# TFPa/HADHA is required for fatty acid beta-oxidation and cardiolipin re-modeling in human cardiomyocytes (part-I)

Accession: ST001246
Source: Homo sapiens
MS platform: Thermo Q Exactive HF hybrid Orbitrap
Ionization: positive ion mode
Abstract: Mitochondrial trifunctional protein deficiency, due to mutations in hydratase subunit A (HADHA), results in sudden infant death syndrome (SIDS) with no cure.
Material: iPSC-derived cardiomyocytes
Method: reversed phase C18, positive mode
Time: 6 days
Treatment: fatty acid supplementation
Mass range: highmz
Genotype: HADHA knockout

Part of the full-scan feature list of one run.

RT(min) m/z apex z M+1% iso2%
5.85 1520.593 4.8e4 - - -
5.85 1518.584 4.3e4 - - -
5.85 1446.092 3.3e5 1 84 -
5.85 1364.990 3.0e5 1 86 42
5.85 1448.044 2.5e5 1 101 -
5.85 1345.833 2.5e5 1 78 39
5.85 1516.069 1.6e5 1 130 -
5.85 1254.071 1.4e5 1 78 42
5.85 1471.022 9.3e4 - - -
5.85 1822.340 7.1e4 1 92 72
5.85 1471.570 6.5e4 - - -
5.85 1833.341 5.9e4 1 125 -
5.85 1855.851 5.7e4 1 131 -
5.85 1530.598 5.7e4 - - -
5.85 1541.594 5.5e4 - - -
5.85 1495.579 5.5e4 1 116 -
5.85 1814.843 5.2e4 - - -
5.85 1433.012 5.2e4 - - -
5.85 1483.577 4.7e4 1 92 -
5.85 1473.575 4.6e4 - - -
5.85 1442.026 4.3e4 - - -
5.85 1553.590 3.8e4 - - -
5.86 1470.104 1.5e5 1 69 -
5.86 1460.578 1.1e5 - - -
5.86 1882.379 1.1e5 - - -
5.86 1869.859 1.0e5 1 102 99
5.86 1858.362 1.0e5 1 96 92
5.86 1803.845 8.7e4 - - -
5.86 1426.564 7.5e4 - - -
5.86 1834.856 7.2e4 1 132 -
5.86 1814.347 7.1e4 - - -
5.86 1452.575 7.1e4 - - -
5.86 1506.598 6.8e4 1 79 82
5.86 1812.847 6.8e4 - - -
5.86 1822.837 6.7e4 1 148 -
5.86 1790.845 6.5e4 1 111 -
5.86 1462.567 6.3e4 1 77 -
5.86 1324.853 6.2e4 - - -
5.86 1319.819 5.5e4 - - -
5.86 1532.602 5.4e4 - - -
5.86 1844.852 4.8e4 2 193 -
5.87 1485.588 1.5e5 1 44 57
5.87 1825.356 1.3e5 1 78 97
5.87 1871.371 1.0e5 1 98 -
5.87 1839.359 8.7e4 1 99 -
5.87 1521.592 6.6e4 - - -
5.87 1791.350 6.2e4 2 117 -
5.87 1604.167 5.7e4 1 99 -
5.88 1435.095 1.2e5 1 74 -
5.88 1815.849 9.7e4 2 137 -
5.88 1485.577 8.2e4 1 82 105
5.88 1499.600 7.6e4 1 65 -
5.88 1509.585 5.3e4 - - -
5.89 1608.196 3.1e5 1 89 53
5.89 1442.094 2.1e5 1 82 -
5.89 1614.165 1.7e5 - - -
5.89 1501.590 1.6e5 1 86 74
5.89 1414.999 1.6e5 1 103 -
5.89 1510.587 1.5e5 1 55 47
5.89 1381.081 1.5e5 - - -
5.89 1476.572 1.2e5 1 69 -
5.89 1884.375 1.1e5 1 104 -
5.89 1323.851 1.0e5 - - -
5.89 1555.215 9.9e4 1 106 -
5.89 1606.180 9.2e4 - - -
5.89 1553.185 8.8e4 - - -
5.89 1864.351 6.4e4 2 169 -
5.89 1831.368 5.8e4 - - -
5.90 1624.224 3.1e5 1 120 -
5.90 1840.866 1.6e5 2 132 -
5.90 1885.877 1.2e5 2 135 -
5.90 1857.363 8.0e4 - - -
5.90 1875.371 3.0e5 1 66 93
5.90 1586.142 2.8e5 1 117 -
5.90 1551.169 2.8e5 - - -
5.90 1900.384 2.5e5 - - -
5.90 1899.870 2.4e5 1 100 85
5.90 1597.257 2.3e5 1 90 65
5.90 1650.236 2.0e5 1 112 66
5.90 1453.078 1.9e5 - - -
5.90 1454.303 1.9e5 1 98 -
5.90 1911.885 1.8e5 - - -
5.90 1329.865 1.7e5 1 83 -
5.90 1526.591 1.6e5 - - -
5.90 1909.889 1.5e5 - - -
5.90 1468.115 1.5e5 1 58 -
5.90 1490.599 1.5e5 1 65 60
5.90 1351.845 1.4e5 - - -
5.90 1829.875 1.3e5 1 58 -
5.90 1881.874 1.3e5 1 87 101
5.90 1894.377 1.2e5 - - -
5.90 1865.370 1.2e5 2 187 -
5.90 1898.378 1.2e5 2 137 -
5.90 1817.856 1.1e5 - - -
5.90 1465.583 1.0e5 - - -
5.90 1535.599 9.2e4 - - -
5.90 1524.601 8.9e4 - - -
5.90 1598.146 8.6e4 - - -
5.90 1856.879 8.2e4 - - -
5.90 1919.374 7.0e4 - - -
5.90 1266.844 6.0e4 - - -
5.91 1890.878 3.3e5 2 117 -
5.91 1904.388 3.3e5 1 84 -
5.91 1877.871 3.2e5 1 77 96
5.91 1521.111 2.9e5 - - -
5.91 1913.887 2.6e5 - - -
5.91 1616.207 2.2e5 1 140 60
5.91 1519.268 1.7e5 1 62 -
5.91 1896.879 1.4e5 1 106 110
5.91 1922.892 1.4e5 - - -
5.91 1504.397 1.1e5 1 104 -
5.91 1883.371 9.3e4 - - -
5.92 1910.389 1.3e5 1 129 -
5.92 1924.883 1.1e5 - - -
5.92 1939.408 7.8e4 - - -
5.92 1537.598 6.3e4 - - -
5.93 1519.131 3.0e5 - - -
5.93 1514.586 1.2e5 - - -
5.93 1880.882 2.9e5 - - -
5.93 1901.384 2.4e5 1 108 85
5.93 1903.880 2.3e5 1 123 103
5.93 1527.599 1.8e5 1 78 -
5.93 1914.385 1.7e5 2 130 -
5.93 1572.135 1.4e5 - - -
5.93 1516.598 1.3e5 1 51 -
5.93 1603.233 1.3e5 - - -
5.93 1352.844 1.0e5 1 55 -
5.93 1929.373 1.0e5 - - -
5.93 1621.157 1.0e5 - - -
5.93 1934.385 9.9e4 1 128 -
5.93 1549.604 7.5e4 - - -
5.93 1505.614 6.1e4 - - -
5.93 1331.863 4.9e4 - - -
5.94 1870.384 5.6e4 - - -
5.94 1499.917 5.1e4 1 114 -
5.95 1907.391 2.3e5 1 94 95
5.95 1916.395 2.0e5 1 101 108
5.95 1898.410 2.0e5 1 85 -
5.95 1520.620 1.9e5 - - -
5.95 1916.888 1.9e5 1 141 -
5.95 1906.399 1.8e5 1 133 -
5.95 1912.391 1.8e5 2 137 -
5.95 1928.887 1.7e5 1 99 -
5.95 1884.397 1.4e5 - - -
5.95 1539.605 1.4e5 1 95 106
5.95 1939.892 1.4e5 - - -
5.95 1883.891 1.3e5 1 114 -
5.95 1521.898 1.0e5 1 58 50
5.95 1872.896 9.0e4 - - -
5.95 1873.391 5.4e4 - - -
5.95 1930.413 2.0e5 - - -
5.95 1532.621 1.7e5 1 95 63
5.95 1544.624 1.5e5 1 91 69
5.95 1942.406 1.4e5 1 70 -
5.95 1519.616 1.3e5 - - -
5.95 1932.416 1.3e5 2 134 -
5.95 1949.399 9.0e4 2 149 -
5.95 1951.409 8.6e4 - - -
5.95 1552.610 7.3e4 - - -
5.95 1569.091 7.3e4 - - -
5.95 1628.245 6.4e4 - - -
5.96 1570.124 3.6e5 1 105 -
5.96 1549.649 1.9e5 1 85 59
5.96 1925.404 1.7e5 2 130 -
5.96 1935.928 1.7e5 1 107 70
5.96 1945.916 1.4e5 - - -
5.96 1941.921 1.3e5 - - -
5.96 1585.115 8.1e4 - - -
5.96 1507.609 6.6e4 1 112 -
5.97 1547.154 4.4e5 - - -
5.97 1936.436 1.7e5 - - -
5.97 1558.640 1.6e5 1 85 -
5.97 1487.104 1.5e5 1 132 -
5.97 1562.647 1.5e5 1 94 -
5.97 1938.432 1.4e5 1 94 89
5.97 1542.649 1.4e5 - - -
5.97 1579.124 1.4e5 - - -
5.97 1955.426 1.3e5 - - -
5.97 1913.418 1.3e5 - - -
5.97 1944.430 1.3e5 - - -
5.97 1952.928 1.1e5 1 91 -
5.97 1953.426 1.1e5 - - -
5.97 1525.639 9.2e4 1 90 -
5.97 1521.627 8.0e4 - - -
5.97 1962.911 7.9e4 - - -
5.97 1958.908 6.9e4 - - -
5.97 1550.437 6.8e4 1 116 -
5.97 1495.884 4.9e4 - - -
5.97 1534.112 2.6e5 1 104 -
5.97 1561.209 2.3e5 - - -
5.97 1602.126 1.6e5 1 99 81
5.97 1943.948 1.2e5 - - -
5.97 1510.105 1.1e5 - - -
5.97 1959.441 1.1e5 - - -
5.97 1582.651 9.1e4 - - -
5.97 1964.427 7.5e4 - - -
5.98 1595.237 1.7e5 1 93 -
5.98 1555.665 1.3e5 2 177 -
5.98 1566.665 1.3e5 1 92 -
5.98 1957.955 1.2e5 - - -
